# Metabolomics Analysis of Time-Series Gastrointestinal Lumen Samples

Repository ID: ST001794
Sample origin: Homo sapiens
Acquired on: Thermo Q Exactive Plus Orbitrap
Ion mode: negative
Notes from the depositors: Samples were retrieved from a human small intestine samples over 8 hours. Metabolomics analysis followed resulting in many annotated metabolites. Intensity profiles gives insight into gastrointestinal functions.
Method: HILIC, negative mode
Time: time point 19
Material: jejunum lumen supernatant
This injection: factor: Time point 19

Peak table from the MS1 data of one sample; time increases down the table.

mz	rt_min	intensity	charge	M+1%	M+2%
98.905	4.98	9.3e4	-	-	-
115.919	4.99	2.9e5	-	-	-
116.927	4.99	2.6e5	-	-	-
65.013	4.99	2.2e5	-	-	-
195.809	4.99	7.3e4	-	-	-
144.922	4.99	1.9e5	-	-	-
89.004	4.99	9.2e4	-	-	-
197.807	4.99	9.1e4	-	-	-
167.055	4.99	7.8e4	-	-	-
85.003	5.00	6.9e4	-	-	-
144.922	5.00	2.3e5	-	-	-
138.986	5.01	8.8e4	-	-	-
116.927	5.01	2.9e5	-	-	-
140.983	5.02	9.9e4	-	-	-
84.007	5.02	9.6e4	-	-	-
112.984	5.03	5.1e5	-	-	-
105.016	5.03	1.2e5	-	-	-
85.003	5.03	8.3e4	-	-	-
115.919	5.03	4.2e5	-	-	-
102.955	5.03	6.5e4	-	-	-
506.264	5.04	1.4e5	-	-	-
116.927	5.05	3.2e5	-	-	-
138.986	5.05	1.1e5	-	-	-
98.905	5.05	9.2e4	-	-	-
115.919	5.05	4.1e5	-	-	-
135.009	5.05	9.6e4	-	-	-
84.007	5.05	9.6e4	-	-	-
153.014	5.06	7.8e4	-	-	-
75.007	5.06	7.3e4	-	-	-
359.124	5.06	6.3e4	1	19	-
107.011	5.07	7.2e4	-	-	-
102.955	5.08	9.5e4	-	-	-
85.003	5.08	8.4e4	-	-	-
289.067	5.10	3.9e5	1	12	-
136.861	5.10	2.5e5	-	-	-
306.057	5.10	1.6e5	1	13	-
111.018	5.10	8.0e4	-	-	-
333.093	5.10	1.0e5	-	-	-
328.078	5.10	9.9e4	-	-	-
75.007	5.10	7.1e4	-	-	-
116.927	5.11	3.5e5	-	-	-
510.251	5.12	1.9e5	1	31	-
134.893	5.12	1.6e5	-	-	-
208.060	5.12	1.0e5	-	-	-
102.955	5.12	9.5e4	-	-	-
87.007	5.12	7.6e4	-	-	-
153.867	5.12	6.4e4	-	-	-
85.003	5.12	8.1e4	-	-	-
254.622	5.13	1.5e5	1	3	-
117.017	5.13	7.2e4	-	-	-
61.987	5.13	5.4e5	-	-	-
65.013	5.13	2.0e5	-	-	-
75.007	5.13	7.6e4	-	-	-
84.007	5.14	1.0e5	-	-	-
114.023	5.14	6.0e4	-	-	-
506.347	5.14	4.1e5	1	34	7
134.893	5.14	1.6e5	-	-	-
140.984	5.15	1.0e5	-	-	-
102.955	5.15	9.7e4	-	-	-
65.013	5.16	2.5e5	-	-	-
85.003	5.16	7.3e4	-	-	-
84.007	5.17	8.3e4	-	-	-
112.984	5.18	5.5e5	-	-	-
94.923	5.18	9.6e4	-	-	-
115.013	5.19	1.2e5	-	-	-
102.955	5.19	1.1e5	-	-	-
201.025	5.21	4.4e5	1	5	-
158.019	5.21	3.4e5	1	5	-
115.013	5.22	3.0e5	1	4	-
87.007	5.23	7.6e4	-	-	-
138.986	5.24	1.2e5	-	-	-
171.945	5.24	5.8e4	-	-	-
116.927	5.24	3.7e5	-	-	-
140.984	5.24	1.0e5	-	-	-
98.905	5.24	8.1e4	-	-	-
142.977	5.25	6.9e4	-	-	-
94.923	5.26	1.5e5	-	-	-
119.945	5.26	7.7e4	-	-	-
112.984	5.26	5.5e5	-	-	-
162.838	5.26	2.7e5	1	6	-
92.926	5.26	2.1e5	-	-	-
169.833	5.27	3.2e5	-	-	-
146.981	5.27	6.0e4	-	-	-
102.955	5.27	1.3e5	-	-	-
98.905	5.28	8.2e4	-	-	-
224.061	5.29	5.8e4	2	24	-
65.013	5.29	1.7e5	-	-	-
534.249	5.31	3.3e5	1	27	4
162.838	5.31	2.8e5	-	-	-
197.807	5.31	9.9e4	-	-	-
195.809	5.31	8.1e4	-	-	-
221.902	5.31	7.3e4	-	-	-
255.630	5.31	3.3e5	2	27	-
510.251	5.31	1.4e5	1	33	-
84.007	5.31	8.0e4	-	-	-
160.840	5.32	3.0e5	-	-	-
164.835	5.32	8.8e4	-	-	-
116.927	5.32	3.1e5	-	-	-
75.007	5.32	1.2e5	-	-	-
241.118	5.33	7.8e4	1	16	-
103.002	5.33	9.5e4	-	-	-
102.955	5.34	1.0e5	-	-	-
87.007	5.34	9.2e4	-	-	-
65.013	5.35	2.1e5	-	-	-
100.932	5.36	3.7e5	-	-	-
90.026	5.36	5.9e4	-	-	-
203.159	5.36	5.3e5	1	7	1
186.070	5.36	7.7e4	-	-	-
61.987	5.37	1.9e5	-	-	-
238.128	5.37	7.7e4	1	9	-
165.021	5.37	7.6e4	-	-	-
184.073	5.37	2.2e5	-	-	-
157.010	5.37	1.2e5	-	-	-
98.905	5.37	9.6e4	-	-	-
146.937	5.37	8.2e4	-	-	-
101.023	5.38	6.0e4	-	-	-
512.303	5.39	2.6e5	1	31	5
89.004	5.40	5.8e4	-	-	-
100.932	5.41	4.1e5	-	-	-
504.332	5.41	1.1e5	1	30	-
191.055	5.41	8.4e4	-	-	-
116.927	5.41	3.7e5	-	-	-
115.919	5.41	2.9e5	-	-	-
87.007	5.41	1.3e5	-	-	-
84.007	5.42	1.1e5	-	-	-
102.955	5.42	1.7e5	-	-	-
65.013	5.42	1.8e5	-	-	-
160.934	5.43	1.2e5	-	-	-
94.923	5.43	1.2e5	-	-	-
100.932	5.43	4.1e5	-	-	-
162.838	5.43	3.1e5	-	-	-
144.922	5.43	1.4e5	-	-	-
84.007	5.43	1.0e5	-	-	-
195.086	5.43	6.1e4	-	-	-
104.952	5.44	5.9e4	-	-	-
116.927	5.44	4.1e5	-	-	-
102.955	5.44	1.6e5	-	-	-
140.984	5.44	1.1e5	-	-	-
142.977	5.44	6.3e4	-	-	-
116.927	5.45	4.2e5	-	-	-
115.919	5.45	2.8e5	-	-	-
140.985	5.46	1.1e5	-	-	-
61.987	5.46	4.1e5	-	-	-
162.838	5.46	3.5e5	1	6	-
84.007	5.46	1.1e5	-	-	-
98.905	5.46	8.1e4	-	-	-
119.945	5.46	7.3e4	-	-	-
146.981	5.46	5.8e4	-	-	-
94.923	5.46	1.5e5	-	-	-
165.075	5.46	9.2e4	-	-	-
201.052	5.47	6.1e4	-	-	-
208.933	5.47	5.9e4	-	-	-
92.926	5.47	2.2e5	-	-	-
115.919	5.47	2.8e5	-	-	-
165.018	5.47	8.6e4	-	-	-
190.927	5.47	8.1e4	-	-	-
497.287	5.49	1.9e5	-	-	-
556.246	5.49	8.0e4	1	26	35
221.902	5.49	8.3e4	-	-	-
554.344	5.49	6.5e4	1	29	-
61.987	5.49	1.9e5	-	-	-
199.804	5.49	1.4e5	-	-	-
160.840	5.50	5.0e5	-	-	-
100.932	5.50	5.0e5	-	-	-
173.827	5.51	6.3e4	-	-	-
169.832	5.51	5.2e5	-	-	-
167.835	5.51	4.4e5	-	-	-
171.830	5.51	2.6e5	-	-	-
564.328	5.51	6.1e4	-	-	-
134.893	5.51	1.1e5	-	-	-
598.213	5.51	6.5e4	1	39	-
498.077	5.52	2.6e5	1	31	-
115.919	5.52	1.8e5	-	-	-
124.575	5.53	3.5e5	-	-	-
124.822	5.53	2.2e5	-	-	-
498.506	5.53	1.2e5	-	-	-
124.825	5.53	1.0e5	-	-	-
92.024	5.53	5.8e4	-	-	-
65.013	5.54	2.5e5	-	-	-
153.867	5.54	6.8e4	-	-	-
255.821	5.54	1.9e5	-	-	-
162.838	5.55	4.9e5	-	-	-
257.818	5.55	1.8e5	-	-	-
259.815	5.55	6.4e4	-	-	-
160.840	5.55	4.9e5	-	-	-
197.807	5.55	2.7e5	-	-	-
195.809	5.55	2.1e5	-	-	-
566.275	5.55	1.9e5	1	32	-
61.987	5.55	1.7e5	-	-	-
464.300	5.56	1.4e5	1	36	-
101.023	5.56	6.2e4	-	-	-
496.273	5.56	2.1e5	1	31	-
568.360	5.56	2.2e5	1	28	-
556.246	5.56	8.0e4	1	32	44
566.345	5.57	1.5e5	1	33	-
221.902	5.57	8.5e4	-	-	-
164.056	5.57	2.5e5	1	7	-
115.019	5.57	8.9e4	-	-	-
183.051	5.58	1.0e5	1	11	-
116.927	5.58	2.8e5	-	-	-
544.316	5.58	6.2e4	-	-	-
84.007	5.59	9.4e4	-	-	-
115.919	5.59	2.5e5	-	-	-
293.629	5.59	1.1e5	2	32	-
135.009	5.60	5.8e4	-	-	-
564.329	5.60	9.1e4	1	26	-
356.254	5.61	3.4e5	1	19	3
65.013	5.61	2.8e5	1	5	-
85.003	5.61	7.4e4	-	-	-
392.231	5.61	2.5e5	1	20	32
115.019	5.61	8.7e4	-	-	-
248.079	5.61	8.3e4	2	29	-
116.927	5.62	3.3e5	-	-	-
530.300	5.62	1.1e5	1	33	34
138.986	5.62	8.9e4	-	-	-
484.272	5.62	6.5e4	1	30	-
84.007	5.63	9.8e4	-	-	-
190.975	5.63	2.0e5	1	4	5
140.984	5.63	1.1e5	-	-	-
61.987	5.65	3.0e5	-	-	-
61.815	5.65	1.3e5	-	-	-
507.222	5.65	9.4e4	1	27	-
624.317	5.65	6.8e4	1	36	-
514.283	5.66	2.0e5	1	30	7
160.840	5.66	3.9e5	-	-	-
280.611	5.66	7.1e4	2	43	-
75.007	5.66	6.8e4	-	-	-
116.927	5.67	3.9e5	-	-	-
65.013	5.68	1.7e5	-	-	-
94.923	5.68	1.4e5	-	-	-
233.044	5.69	1.2e5	1	11	30
260.063	5.69	6.7e4	-	-	-
265.055	5.69	7.3e4	-	-	-
255.026	5.69	6.5e4	-	-	-
92.926	5.69	2.3e5	-	-	-
117.018	5.69	6.0e4	-	-	-
116.927	5.70	4.6e5	-	-	-
255.821	5.70	6.3e4	-	-	-
92.926	5.71	2.5e5	-	-	-
325.183	5.71	6.9e4	-	-	-
111.030	5.71	6.7e4	-	-	-
94.923	5.72	1.7e5	-	-	-
115.013	5.72	1.1e5	-	-	-
140.984	5.72	1.2e5	-	-	-
201.025	5.73	1.5e5	-	-	-
154.036	5.73	1.4e5	-	-	-
116.927	5.73	4.6e5	-	-	-
100.932	5.73	3.1e5	-	-	-
462.285	5.74	4.7e5	1	28	-
162.838	5.74	4.7e5	-	-	-
554.314	5.74	4.3e5	1	35	2
115.013	5.74	1.0e5	-	-	-
158.019	5.74	1.2e5	-	-	-
194.045	5.74	3.7e5	1	11	-
138.986	5.75	8.2e4	-	-	-
129.018	5.75	7.1e4	-	-	-
160.840	5.76	5.4e5	-	-	-
116.927	5.76	4.7e5	-	-	-
478.316	5.76	1.2e5	1	30	-
140.984	5.76	1.2e5	-	-	-
162.838	5.76	5.2e5	-	-	-
100.932	5.76	3.2e5	-	-	-
92.926	5.76	2.6e5	-	-	-
65.013	5.77	1.8e5	-	-	-
102.955	5.77	1.7e5	-	-	-
151.025	5.77	1.3e5	-	-	-
85.003	5.77	8.1e4	-	-	-
464.277	5.77	7.6e4	1	24	-
119.945	5.77	6.9e4	-	-	-
94.923	5.78	1.9e5	-	-	-
129.018	5.78	7.1e4	-	-	-
96.958	5.78	6.7e4	-	-	-
313.132	5.78	6.1e4	1	20	31
65.013	5.78	1.6e5	-	-	-
464.300	5.79	7.2e4	-	-	-
114.029	5.80	4.8e5	1	4	-
100.932	5.80	3.3e5	-	-	-
97.003	5.80	3.2e5	-	-	-
584.232	5.80	1.5e5	1	32	11
620.303	5.80	7.2e4	1	32	-
562.250	5.81	2.6e5	1	31	9
279.613	5.81	2.3e5	2	32	-
281.618	5.81	6.9e4	2	37	-
193.012	5.81	3.3e5	1	6	37
225.023	5.81	2.9e5	-	-	-
84.008	5.81	1.7e5	-	-	-
158.032	5.81	1.0e5	1	7	-
165.018	5.81	9.2e4	-	-	-
480.308	5.81	7.6e4	1	31	-
293.011	5.81	6.1e4	-	-	-
161.841	5.81	6.0e4	-	-	-
116.927	5.81	5.2e5	-	-	-
140.009	5.81	6.8e4	-	-	-
112.984	5.81	5.1e5	-	-	-
214.994	5.81	1.9e5	1	6	29
61.987	5.82	5.0e5	-	-	-
140.984	5.82	1.2e5	-	-	-
94.923	5.83	1.6e5	-	-	-
478.293	5.83	6.5e4	1	27	-
473.275	5.83	3.3e5	1	26	4
65.013	5.83	1.4e5	-	-	-
100.932	5.84	3.2e5	-	-	-
92.926	5.84	2.6e5	-	-	-
328.161	5.85	6.4e4	2	39	-
293.065	5.86	7.0e4	-	-	-
65.013	5.86	1.7e5	-	-	-
378.215	5.87	9.3e4	1	20	30
514.283	5.87	9.2e4	1	30	-
452.277	5.87	6.2e4	1	23	-
342.239	5.88	2.2e5	1	18	-
94.923	5.88	1.5e5	-	-	-
173.003	5.88	7.6e4	-	-	-
98.034	5.88	6.1e4	-	-	-
92.926	5.90	2.6e5	-	-	-
311.139	5.90	3.3e5	1	19	-
102.955	5.91	2.1e5	-	-	-
94.923	5.91	1.9e5	-	-	-
92.926	5.92	2.7e5	-	-	-
65.013	5.92	1.8e5	1	3	-
190.927	5.93	1.4e5	-	-	-
102.955	5.93	2.2e5	-	-	-
84.007	5.93	1.8e5	-	-	-
104.952	5.93	7.6e4	-	-	-
92.926	5.93	2.5e5	-	-	-
142.024	5.94	1.2e5	-	-	-
253.092	5.94	1.1e5	-	-	-
98.905	5.94	8.3e4	-	-	-
163.060	5.95	1.8e5	1	8	-
87.007	5.95	1.0e5	-	-	-
526.359	5.96	1.4e5	1	24	-
146.937	5.96	1.1e5	-	-	-
355.166	5.96	8.9e4	2	41	-
65.013	5.97	1.6e5	-	-	-
65.013	5.99	1.5e5	-	-	-
75.007	5.99	8.5e4	-	-	-
296.024	5.99	8.4e4	-	-	-
285.995	5.99	2.0e5	-	-	-
382.176	5.99	2.0e5	1	24	-
325.935	5.99	9.1e4	-	-	-
318.006	5.99	8.5e4	-	-	-
99.018	5.99	7.4e4	-	-	-
265.992	5.99	6.8e4	-	-	-
242.989	6.00	6.2e4	-	-	-
116.927	6.00	4.8e5	-	-	-
250.018	6.00	2.4e5	1	8	-
87.007	6.00	8.6e4	-	-	-
327.932	6.00	6.3e4	-	-	-
140.009	6.01	4.7e5	1	6	-
97.003	6.01	2.2e5	1	3	-
512.267	6.01	2.1e5	1	26	-
114.029	6.01	1.1e5	-	-	-
479.063	6.01	9.9e4	1	17	-
307.977	6.01	8.5e4	-	-	-
186.027	6.02	6.0e4	-	-	-
97.003	6.02	2.0e5	-	-	-
229.040	6.02	2.0e5	-	-	-
115.919	6.02	1.4e5	-	-	-
287.992	6.02	6.9e4	-	-	-
263.103	6.03	1.7e5	1	13	-
183.015	6.03	6.7e4	-	-	-
84.008	6.04	1.2e5	-	-	-
116.927	6.04	5.0e5	-	-	-
100.932	6.04	3.2e5	-	-	-
65.013	6.04	1.6e5	-	-	-
526.247	6.05	4.0e5	1	29	4
548.229	6.05	7.5e4	1	27	-
117.927	6.05	6.7e4	-	-	-
75.007	6.05	8.2e4	-	-	-
164.835	6.05	2.4e5	-	-	-
65.013	6.06	1.7e5	-	-	-
140.985	6.06	1.3e5	-	-	-
116.927	6.07	4.9e5	-	-	-
94.979	6.08	2.4e5	-	-	-
94.923	6.09	1.4e5	-	-	-
84.007	6.09	1.2e5	-	-	-
473.144	6.09	7.8e4	1	26	-
338.148	6.09	1.2e5	1	15	27
363.080	6.10	7.2e4	-	-	-
140.009	6.11	2.7e5	-	-	-
180.051	6.11	5.0e5	1	7	-
165.021	6.11	9.6e4	-	-	-
102.955	6.12	2.0e5	-	-	-
94.923	6.13	1.8e5	-	-	-
116.927	6.14	5.2e5	-	-	-
528.299	6.15	3.2e5	1	29	-
191.055	6.15	9.9e4	-	-	-
316.166	6.16	2.3e5	1	18	-
215.032	6.17	2.5e5	1	8	34
94.923	6.17	1.4e5	-	-	-
84.008	6.17	1.1e5	-	-	-
179.055	6.17	6.7e4	-	-	-
140.984	6.18	1.5e5	-	-	-
279.147	6.18	7.5e4	1	19	34
311.158	6.18	7.6e4	1	21	-
75.007	6.19	7.3e4	-	-	-
528.262	6.19	1.2e5	1	28	-
286.911	6.19	1.0e5	-	-	-
172.956	6.19	1.5e5	-	-	-
250.981	6.20	6.8e4	-	-	-
116.927	6.20	5.1e5	-	-	-
